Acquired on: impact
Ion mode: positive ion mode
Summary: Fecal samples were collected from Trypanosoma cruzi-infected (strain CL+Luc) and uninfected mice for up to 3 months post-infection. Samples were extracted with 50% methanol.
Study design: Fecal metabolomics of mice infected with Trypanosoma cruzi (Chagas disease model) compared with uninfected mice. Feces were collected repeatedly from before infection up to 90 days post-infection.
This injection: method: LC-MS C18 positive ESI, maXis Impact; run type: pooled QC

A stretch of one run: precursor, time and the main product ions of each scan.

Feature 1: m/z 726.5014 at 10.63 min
(726.4933,100) | (677.7982,1) | (723.4849,1) | (724.9920,1) | (115.0789,1) | (424.2768,1) | (677.4514,1) | (313.1992,1) | (380.2515,1) | (678.1306,1)

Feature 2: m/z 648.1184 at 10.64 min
(648.1088,100) | (629.0968,2) | (628.7600,2) | (621.4191,2) | (447.2950,2) | (563.3760,2) | (505.3328,2) | (389.2529,2) | (175.1384,2) | (467.3131,2)

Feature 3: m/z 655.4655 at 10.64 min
(653.1823,100) | (653.4329,93) | (652.9328,65) | (653.6816,43) | (431.2816,43) | (467.3113,40) | (460.3044,40) | (438.2910,37) | (489.3232,34) | (373.2388,34)

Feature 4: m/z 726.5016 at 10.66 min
(726.4940,100) | (439.2803,1) | (497.3213,1) | (526.3449,1) | (438.2900,1) | (468.3046,1) | (723.4851,1) | (447.2940,1) | (679.4655,1) | (621.4262,1)

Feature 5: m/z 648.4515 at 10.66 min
(648.4447,100) | (505.3364,1) | (389.2543,1) | (621.4177,1) | (447.2947,1) | (563.3760,1) | (380.2493,1) | (467.3168,1) | (157.1266,1) | (409.2683,1)

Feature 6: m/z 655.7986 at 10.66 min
(653.1808,100) | (653.4354,98) | (652.9348,73) | (402.2587,62) | (431.2834,59) | (460.3035,56) | (389.2555,56) | (409.2683,53) | (438.2929,50) | (433.2763,45)

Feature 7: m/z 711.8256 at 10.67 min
(711.8182,100) | (710.2371,3) | (709.9863,2) | (117.0964,1) | (692.4749,1) | (663.1191,1) | (447.2962,1) | (692.8076,1) | (562.3747,1) | (157.1263,1)

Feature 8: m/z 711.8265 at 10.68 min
(711.8185,100) | (710.2301,1) | (709.9834,1) | (117.0948,1) | (563.3789,1) | (679.4623,1) | (663.1252,1) | (447.2944,1) | (504.3282,1) | (446.2885,1)

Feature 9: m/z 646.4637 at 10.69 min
(643.7761,100) | (389.2529,94) | (643.4377,90) | (447.2945,82) | (467.3079,74) | (621.4228,72) | (644.1053,67) | (438.2884,67) | (409.2703,59) | (505.3363,58)

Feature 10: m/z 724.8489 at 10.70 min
(721.4827,100) | (721.1466,87) | (721.8179,52) | (722.1556,26) | (721.7406,18) | (467.3089,18) | (722.4825,18) | (438.2879,17) | (526.3439,17) | (679.4625,17)

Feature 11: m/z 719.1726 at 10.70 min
(663.1187,100) | (662.7862,92) | (663.4541,63) | (697.1417,58) | (696.8059,47) | (663.7894,32) | (697.4768,32) | (409.2677,31) | (717.1458,29) | (468.2973,26)

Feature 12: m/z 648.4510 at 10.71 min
(648.4462,100) | (447.2968,1) | (505.3364,1) | (389.2542,1) | (621.4208,1) | (563.3806,1) | (438.2919,1) | (467.3137,1) | (380.2516,1) | (409.2722,1)

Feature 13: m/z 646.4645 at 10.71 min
(447.2964,100) | (621.4206,75) | (438.2911,73) | (409.2726,73) | (467.3128,69) | (505.3395,63) | (496.3316,59) | (643.4467,57) | (389.2527,56) | (563.3780,52)

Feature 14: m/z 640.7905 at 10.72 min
(409.2715,100) | (438.2929,100) | (447.2957,81) | (467.3130,77) | (380.2498,75) | (496.3349,58) | (389.2539,54) | (467.8159,47) | (409.7719,47) | (438.7931,43)

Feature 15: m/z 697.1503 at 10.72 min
(697.1452,100) | (677.4657,2) | (409.2695,2) | (447.2974,2) | (117.0950,1) | (648.4449,1) | (157.1270,1) | (678.9553,1) | (679.4610,1) | (380.2511,1)

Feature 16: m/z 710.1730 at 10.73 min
(707.1504,100) | (706.8148,89) | (706.4759,53) | (707.4843,53) | (447.2952,38) | (563.3768,37) | (446.2876,36) | (707.8152,34) | (505.3325,33) | (621.4222,32)

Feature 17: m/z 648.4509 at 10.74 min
(648.4470,100) | (645.6813,2) | (645.9315,1) | (645.4294,1) | (447.2962,1) | (621.4203,1) | (505.3377,1) | (646.1849,1) | (409.2695,1) | (563.3812,1)

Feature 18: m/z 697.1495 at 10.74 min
(697.1451,100) | (447.2931,1) | (409.2746,1) | (679.4639,1) | (648.4513,1) | (563.3809,1) | (424.2761,1) | (677.4619,1) | (648.7806,1) | (453.3008,1)

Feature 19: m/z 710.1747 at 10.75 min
(706.8095,100) | (707.1464,84) | (706.4781,74) | (447.2995,37) | (446.2893,32) | (505.3406,30) | (405.2509,29) | (563.3842,29) | (707.4834,28) | (389.2561,27)

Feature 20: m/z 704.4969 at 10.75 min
(648.1105,100) | (648.4466,98) | (648.7821,73) | (475.3111,43) | (417.2672,40) | (438.2944,38) | (446.2877,38) | (409.2747,36) | (447.2949,35) | (117.0952,35)

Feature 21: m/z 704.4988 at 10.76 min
(648.4466,100) | (648.1096,93) | (475.3092,57) | (648.7809,48) | (389.2522,43) | (446.2887,42) | (117.0952,42) | (438.2908,41) | (417.2654,38) | (409.2689,38)

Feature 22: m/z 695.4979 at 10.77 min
(692.4710,100) | (692.1346,78) | (447.2946,63) | (648.4423,60) | (692.8051,59) | (693.1354,55) | (679.4641,52) | (117.0958,51) | (453.2944,47) | (621.4215,46)

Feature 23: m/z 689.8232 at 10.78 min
(395.2541,100) | (453.2954,99) | (482.3187,85) | (438.2922,79) | (409.2708,77) | (467.3112,77) | (389.2530,75) | (424.2775,73) | (447.2923,70) | (380.2477,67)

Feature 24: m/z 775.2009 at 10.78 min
(775.1926,100) | (697.1398,2) | (696.8025,2) | (467.3110,1) | (496.3325,1) | (409.2656,1) | (175.1380,1) | (760.1894,1) | (697.8191,1) | (117.0970,1)

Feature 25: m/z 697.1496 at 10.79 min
(697.1446,100) | (424.2791,1) | (447.2962,1) | (679.4669,1) | (409.2704,1) | (482.3217,1) | (453.2971,1) | (438.2936,1) | (563.3815,1) | (117.0957,1)

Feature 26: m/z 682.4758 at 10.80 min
(682.4700,100) | (678.9555,6) | (679.4609,4) | (679.2064,4) | (663.1198,4) | (680.7255,3) | (680.9753,3) | (680.4739,3) | (662.7861,3) | (663.4578,2)

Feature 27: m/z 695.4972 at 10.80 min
(692.4733,100) | (693.2161,75) | (453.2980,70) | (692.1384,70) | (679.4617,69) | (693.4601,66) | (447.2966,65) | (117.0957,62) | (505.3412,60) | (482.3155,55)

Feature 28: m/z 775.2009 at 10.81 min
(775.1952,100) | (760.1874,2) | (467.3087,2) | (697.4755,2) | (760.5156,2) | (157.1283,2) | (697.1473,2) | (438.2947,1) | (409.2695,1) | (696.8102,1)

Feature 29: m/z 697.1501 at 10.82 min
(697.1438,100) | (453.2934,1) | (505.3366,1) | (447.2969,1) | (679.4620,1) | (409.2706,1) | (424.2757,1) | (511.3360,1) | (395.2594,1) | (482.3127,1)

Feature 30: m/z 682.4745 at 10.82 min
(682.4680,100) | (678.9539,2) | (680.7230,2) | (679.4558,2) | (680.9724,2) | (680.4680,2) | (679.2023,1) | (505.3365,1) | (389.2544,1) | (175.1382,1)

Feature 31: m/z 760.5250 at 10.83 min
(760.5182,100) | (711.8162,1) | (745.5082,1) | (711.4829,1) | (758.5157,1) | (758.0295,1) | (697.1445,1) | (409.2761,1) | (746.1743,1) | (461.2926,1)

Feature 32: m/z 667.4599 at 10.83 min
(667.4559,100) | (648.4454,17) | (648.1115,14) | (648.7798,12) | (663.7850,5) | (664.1216,5) | (649.1147,4) | (663.4552,3) | (447.2982,3) | (438.2917,2)

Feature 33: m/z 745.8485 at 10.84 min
(745.8422,100) | (697.1430,3) | (726.5090,2) | (696.8066,2) | (726.4766,2) | (726.1636,1) | (482.3216,1) | (697.4757,1) | (704.4732,1) | (99.0846,1)

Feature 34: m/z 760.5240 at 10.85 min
(760.5156,100) | (389.2491,1) | (758.2653,1) | (758.0156,1) | (682.1344,1) | (380.2470,1) | (697.1479,1) | (745.8394,1) | (745.5092,1) | (447.2942,1)

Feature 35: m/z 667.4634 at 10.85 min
(667.4560,100) | (648.4440,8) | (648.1092,8) | (648.7783,4) | (649.1121,3) | (663.7854,2) | (447.2914,2) | (664.1185,2) | (175.1370,2) | (505.3349,2)

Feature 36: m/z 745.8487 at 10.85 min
(745.8401,100) | (697.1411,1) | (696.8057,1) | (726.4901,1) | (697.4744,1) | (117.0959,1) | (540.3629,1) | (453.2981,1) | (533.3461,1) | (497.3213,1)

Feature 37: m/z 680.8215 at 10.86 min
(677.7072,100) | (677.9606,95) | (677.4543,79) | (678.4528,60) | (678.9500,52) | (678.2059,47) | (678.6983,44) | (677.7974,29) | (679.2034,26) | (447.2934,25)

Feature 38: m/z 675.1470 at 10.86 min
(409.2728,100) | (460.3047,92) | (489.3203,86) | (447.2913,73) | (431.2804,71) | (402.2611,69) | (438.2916,69) | (467.8144,62) | (433.2747,60) | (505.3336,60)

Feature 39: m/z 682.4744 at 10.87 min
(682.4662,100) | (679.4561,1) | (680.4664,1) | (680.7197,1) | (680.9694,1) | (447.2933,1) | (402.2600,1) | (373.2396,1) | (117.0955,1) | (505.3350,1)

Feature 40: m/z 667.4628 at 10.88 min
(667.4557,100) | (648.4437,2) | (648.1078,2) | (621.4158,1) | (409.2700,1) | (467.3108,1) | (648.7812,1) | (117.0950,1) | (505.3334,1) | (447.2916,1)

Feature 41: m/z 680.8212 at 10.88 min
(677.7093,100) | (677.9534,74) | (678.4528,55) | (677.4589,51) | (678.2107,49) | (678.6960,39) | (678.9464,27) | (677.7955,20) | (431.2831,19) | (447.2918,18)

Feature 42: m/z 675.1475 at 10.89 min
(431.2836,100) | (409.2684,99) | (447.2930,97) | (467.3099,89) | (380.2487,85) | (402.2636,84) | (438.2885,82) | (460.3022,80) | (489.3227,69) | (373.2410,65)

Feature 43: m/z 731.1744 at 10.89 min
(731.1649,100) | (682.4650,2) | (682.1381,2) | (728.4905,2) | (682.7999,2) | (711.8140,2) | (727.4915,1) | (711.4760,1) | (712.1511,1) | (175.1371,1)

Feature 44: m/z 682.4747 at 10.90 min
(682.4648,100) | (679.4584,1) | (680.9709,1) | (680.7207,1) | (460.2989,1) | (431.2802,1) | (505.3317,1) | (402.2614,1) | (409.2698,1) | (117.0940,1)

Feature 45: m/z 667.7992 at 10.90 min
(667.7904,100) | (447.2933,2) | (389.2507,1) | (467.3091,1) | (505.3337,1) | (621.4129,1) | (563.3760,1) | (438.2891,1) | (117.0945,1) | (648.4434,1)

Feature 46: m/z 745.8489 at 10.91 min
(745.8398,100) | (739.4785,1) | (438.2865,1) | (439.2801,1) | (526.3425,1) | (737.4984,1) | (410.2589,1) | (730.8376,1) | (679.4530,1) | (371.2440,1)

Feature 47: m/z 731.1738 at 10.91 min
(731.1644,100) | (682.4710,2) | (446.2856,1) | (682.7993,1) | (475.3039,1) | (682.1281,1) | (728.4966,1) | (417.2660,1) | (447.2931,1) | (504.3301,1)

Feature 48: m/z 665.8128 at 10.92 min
(662.7839,100) | (663.4499,91) | (663.1215,83) | (389.2521,79) | (438.2920,72) | (409.2700,71) | (447.2944,69) | (621.4188,64) | (505.3359,58) | (563.3780,58)

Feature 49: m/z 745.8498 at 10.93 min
(745.8386,100) | (555.3630,1) | (468.3020,1) | (621.4163,1) | (731.1633,1) | (730.8254,1) | (497.3242,1) | (667.7888,1) | (438.2868,1) | (389.2504,1)

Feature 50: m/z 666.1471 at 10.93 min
(389.2519,100) | (621.4187,96) | (663.1190,92) | (447.2941,89) | (505.3332,84) | (563.3734,80) | (438.2892,77) | (409.2685,72) | (467.3097,72) | (663.4498,64)

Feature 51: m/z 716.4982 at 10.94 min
(716.4877,100) | (696.8071,7) | (714.2333,6) | (714.4783,6) | (697.1425,5) | (714.9741,5) | (714.7396,4) | (697.4698,3) | (667.7891,3) | (713.9828,3)

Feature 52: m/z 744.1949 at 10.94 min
(740.8311,100) | (740.4946,79) | (741.1659,79) | (741.5036,43) | (526.3407,38) | (468.2977,30) | (667.4526,29) | (682.4556,29) | (410.2626,29) | (667.7880,27)

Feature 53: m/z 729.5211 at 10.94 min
(726.4879,100) | (726.1562,70) | (725.8257,54) | (726.8284,54) | (682.1335,33) | (682.4629,30) | (682.7953,27) | (725.9921,25) | (475.3047,25) | (417.2636,24)

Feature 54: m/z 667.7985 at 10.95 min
(667.7886,100) | (447.2928,1) | (389.2507,1) | (438.2885,1) | (505.3326,1) | (621.4156,1) | (467.3108,1) | (409.2675,1) | (496.3290,1) | (563.3736,1)

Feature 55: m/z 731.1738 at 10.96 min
(533.3497,100) | (682.4667,95) | (475.3049,95) | (446.2880,94) | (117.0941,79) | (99.0845,78) | (679.4540,72) | (505.3349,70) | (438.2860,66) | (447.2905,66)

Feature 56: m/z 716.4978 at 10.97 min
(716.4873,100) | (714.2271,3) | (714.4877,2) | (713.9744,2) | (667.7907,2) | (714.7281,2) | (667.4583,2) | (424.2736,2) | (714.9753,1) | (482.3142,1)

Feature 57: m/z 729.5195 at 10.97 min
(726.1567,100) | (726.4903,86) | (725.8218,66) | (446.2860,53) | (475.3069,41) | (496.3266,37) | (504.3224,35) | (682.4637,35) | (726.2350,34) | (409.2647,31)

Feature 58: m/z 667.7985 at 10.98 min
(438.2880,100) | (447.2920,99) | (505.3325,97) | (409.2684,95) | (389.2504,92) | (621.4175,89) | (563.3738,87) | (467.3104,83) | (496.3297,82) | (380.2468,64)

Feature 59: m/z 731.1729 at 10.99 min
(446.2843,100) | (716.1511,99) | (438.2886,96) | (729.4733,92) | (409.2635,84) | (475.3089,81) | (447.2936,80) | (679.4565,79) | (504.3243,79) | (389.2471,78)

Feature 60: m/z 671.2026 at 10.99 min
(667.7878,100) | (668.1220,89) | (668.4568,39) | (667.4532,23) | (668.7919,16) | (669.1255,5) | (671.1931,4) | (669.4613,1)

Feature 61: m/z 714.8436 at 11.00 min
(711.8132,100) | (667.4510,79) | (667.7888,69) | (712.1465,59) | (711.4816,45) | (668.1220,40) | (447.2874,35) | (482.3046,34) | (453.2915,33) | (424.2715,31)

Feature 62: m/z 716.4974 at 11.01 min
(716.4868,100) | (714.2291,2) | (714.4845,2) | (714.7287,1) | (667.7903,1) | (424.2742,1) | (447.2934,1) | (713.9821,1) | (714.9787,1) | (505.3314,1)

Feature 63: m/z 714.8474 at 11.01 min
(667.7845,100) | (711.8174,82) | (712.1508,56) | (667.4545,44) | (453.2892,43) | (711.4816,42) | (511.3333,40) | (496.3258,39) | (447.2923,37) | (482.3162,37)

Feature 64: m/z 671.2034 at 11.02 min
(667.7879,100) | (668.1226,91) | (668.4567,39) | (667.4536,25) | (668.7918,16) | (669.1260,5) | (669.4612,2)

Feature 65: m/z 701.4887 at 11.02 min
(682.1312,100) | (682.4634,82) | (699.2267,59) | (699.4749,59) | (682.7961,44) | (698.9718,29) | (683.1320,28) | (699.7185,28) | (682.1978,25) | (132.1048,23)

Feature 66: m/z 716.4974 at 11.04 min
(716.4880,100) | (714.2321,2) | (713.9852,1) | (453.2941,1) | (714.4811,1) | (667.7896,1) | (714.9759,1) | (714.7289,1) | (467.3110,1) | (511.3374,1)

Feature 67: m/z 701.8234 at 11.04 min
(682.4661,100) | (699.2264,91) | (682.1299,86) | (698.9771,83) | (682.7976,65) | (699.4722,64) | (447.2936,39) | (621.4180,38) | (699.7307,31) | (682.1991,30)

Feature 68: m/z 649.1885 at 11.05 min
(649.1816,100) | (645.9297,9) | (645.6781,5) | (647.4307,4) | (108.0910,4) | (505.3325,3) | (646.4627,3) | (621.4183,3) | (646.1787,3) | (389.2513,2)

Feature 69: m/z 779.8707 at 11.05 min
(779.8625,100) | (731.1639,3) | (716.4944,2) | (667.7941,2) | (730.8269,2) | (716.8199,1) | (716.1633,1) | (776.1866,1) | (667.4532,1) | (424.2704,1)

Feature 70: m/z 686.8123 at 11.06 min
(686.8032,100) | (667.4568,50) | (667.7905,46) | (668.1241,25) | (683.1323,15) | (668.4595,13) | (683.4674,12) | (671.1966,5) | (668.7919,5) | (683.7975,4)

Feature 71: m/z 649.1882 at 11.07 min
(649.1840,100) | (647.4370,5) | (117.0946,3) | (87.0490,3) | (108.0891,3) | (447.2919,3) | (645.9333,3) | (645.6860,3) | (646.4606,2) | (646.9607,2)

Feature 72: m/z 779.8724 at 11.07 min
(779.8629,100) | (731.1639,2) | (716.1597,2) | (701.8153,1) | (716.8192,1) | (99.0849,1) | (432.2698,1) | (468.3037,1) | (505.3346,1) | (730.8347,1)

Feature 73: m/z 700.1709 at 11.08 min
(697.1398,100) | (697.4749,95) | (696.7135,56) | (696.8115,51) | (697.8152,44) | (460.2983,41) | (682.1216,37) | (696.9583,37) | (402.2612,36) | (117.0969,35)

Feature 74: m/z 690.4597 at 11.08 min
(687.1370,100) | (687.4720,90) | (686.8029,54) | (687.8054,43) | (667.7889,30) | (667.4567,29) | (668.1235,25) | (688.1409,14) | (668.4605,11) | (688.4733,10)

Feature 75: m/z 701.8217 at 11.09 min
(701.8127,100) | (699.4750,2) | (699.2202,1) | (431.2838,1) | (698.9814,1) | (402.2625,1) | (380.2475,1) | (389.2500,1) | (447.2950,1) | (518.3386,1)

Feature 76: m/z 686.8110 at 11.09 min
(686.8033,100) | (667.7881,9) | (667.4532,9) | (668.1216,5) | (668.4580,3) | (683.1344,3) | (683.4722,2) | (467.3101,2) | (389.2498,2) | (671.1992,2)

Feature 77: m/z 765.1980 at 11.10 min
(765.1871,100) | (716.4841,2) | (716.8202,2) | (716.1565,2) | (745.8354,1) | (667.7789,1) | (701.4731,1) | (482.3123,1) | (761.7597,1) | (701.8140,1)

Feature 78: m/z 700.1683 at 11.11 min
(696.9600,100) | (696.7117,99) | (697.4706,55) | (697.2101,50) | (697.1453,44) | (431.2806,39) | (460.3003,37) | (679.4493,37) | (467.3060,35) | (409.2697,35)

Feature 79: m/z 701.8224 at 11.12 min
(701.8129,100) | (460.3016,1) | (699.4760,1) | (438.2882,1) | (698.9785,1) | (117.0941,1) | (467.3087,1) | (699.2214,1) | (447.2941,1) | (402.2626,1)

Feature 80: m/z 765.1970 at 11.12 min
(765.1866,100) | (702.1508,1) | (497.3208,1) | (468.3026,1) | (716.4911,1) | (716.8176,1) | (762.5178,1) | (762.0141,1) | (701.8067,1) | (701.4841,1)

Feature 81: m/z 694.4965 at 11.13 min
(692.4645,100) | (438.2865,100) | (460.2993,93) | (402.2600,83) | (489.3239,79) | (431.2780,76) | (692.9599,74) | (373.2401,72) | (467.3105,72) | (409.2678,67)

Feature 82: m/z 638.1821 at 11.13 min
(638.1752,100) | (453.2946,3) | (634.9269,2) | (417.2685,2) | (635.4232,2) | (115.0780,2) | (635.8909,2)

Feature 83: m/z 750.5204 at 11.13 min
(750.5114,100) | (747.5021,2) | (730.8239,2) | (731.1631,2) | (701.4785,2) | (701.8129,2) | (702.1481,2) | (731.4988,2) | (702.4753,1) | (117.0952,1)

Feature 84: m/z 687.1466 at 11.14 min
(687.1368,100) | (685.4550,2) | (438.2899,1) | (467.3097,1) | (447.2918,1) | (621.4200,1) | (679.4604,1) | (409.2693,1) | (389.2523,1) | (667.7881,1)

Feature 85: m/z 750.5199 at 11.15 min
(750.5103,100) | (701.4732,3) | (701.8168,2) | (747.0096,2) | (747.5063,1) | (702.1445,1) | (707.7202,1) | (687.1396,1) | (447.2967,1) | (467.3087,1)

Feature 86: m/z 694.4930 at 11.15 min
(692.4586,100) | (431.2804,90) | (438.2892,86) | (460.3016,82) | (402.2591,79) | (467.3094,77) | (409.2700,75) | (692.2244,67) | (117.0945,67) | (692.9593,63)

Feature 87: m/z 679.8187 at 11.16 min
(438.2870,100) | (409.2702,98) | (496.3269,91) | (467.3111,82) | (447.2916,76) | (380.2463,76) | (677.4489,58) | (351.2260,58) | (389.2529,54) | (505.3357,53)

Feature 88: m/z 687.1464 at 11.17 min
(687.1364,100) | (685.4531,2) | (438.2892,1) | (679.4548,1) | (389.2499,1) | (447.2927,1) | (621.4188,1) | (409.2706,1) | (563.3738,1) | (467.3092,1)

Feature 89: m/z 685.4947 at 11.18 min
(682.4572,100) | (467.3101,58) | (409.2713,57) | (438.2906,50) | (496.3318,50) | (679.4575,47) | (682.2003,47) | (505.3343,45) | (563.3755,45) | (621.4172,45)

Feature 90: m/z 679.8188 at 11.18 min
(438.2898,100) | (409.2675,72) | (447.2925,61) | (389.2509,58) | (496.3289,58) | (467.3124,55) | (380.2477,54) | (117.0948,49) | (525.3520,46) | (409.7698,43)

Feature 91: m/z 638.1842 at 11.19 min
(638.1752,100) | (635.4186,2)

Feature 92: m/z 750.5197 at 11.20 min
(750.5107,100) | (701.8088,1) | (686.8002,1) | (701.4771,1) | (702.1438,1) | (687.1320,1) | (687.4756,1) | (475.3075,1) | (679.4591,1) | (735.4990,1)

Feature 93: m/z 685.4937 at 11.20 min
(467.3115,100) | (682.4622,94) | (438.2905,93) | (447.2968,87) | (679.4648,85) | (496.3295,82) | (505.3341,76) | (389.2512,75) | (563.3777,74) | (409.2675,70)

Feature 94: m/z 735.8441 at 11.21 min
(735.8364,100) | (687.1386,5) | (687.4725,4) | (686.8027,4) | (716.4922,3) | (716.1573,1) | (716.8273,1) | (687.8030,1) | (132.1057,1) | (505.3371,1)

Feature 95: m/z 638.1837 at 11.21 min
(638.1751,100) | (635.3915,3) | (117.0960,2) | (467.3121,2)

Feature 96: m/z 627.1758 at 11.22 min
(627.1682,100) | (624.4480,7) | (624.9532,4) | (625.4443,3) | (512.3348,2)

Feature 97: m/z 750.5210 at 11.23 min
(750.5103,100) | (687.1379,1) | (475.3081,1) | (701.4759,1) | (504.3248,1) | (701.8140,1) | (702.1486,1) | (533.3459,1) | (686.8024,1) | (496.3315,1)

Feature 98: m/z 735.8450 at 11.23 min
(735.8354,100) | (687.4702,3) | (686.7992,3) | (687.1368,2) | (733.4907,1) | (716.4906,1) | (438.2906,1) | (409.2758,1) | (716.1548,1) | (687.8040,1)

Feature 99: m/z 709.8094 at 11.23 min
(687.1379,100) | (686.8036,85) | (687.4706,72) | (687.8053,34) | (707.7178,19) | (688.1393,17) | (707.9681,16) | (707.4694,15) | (708.2216,11) | (706.4886,8)

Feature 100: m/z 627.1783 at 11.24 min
(624.9496,100) | (624.4516,61) | (625.4460,38)
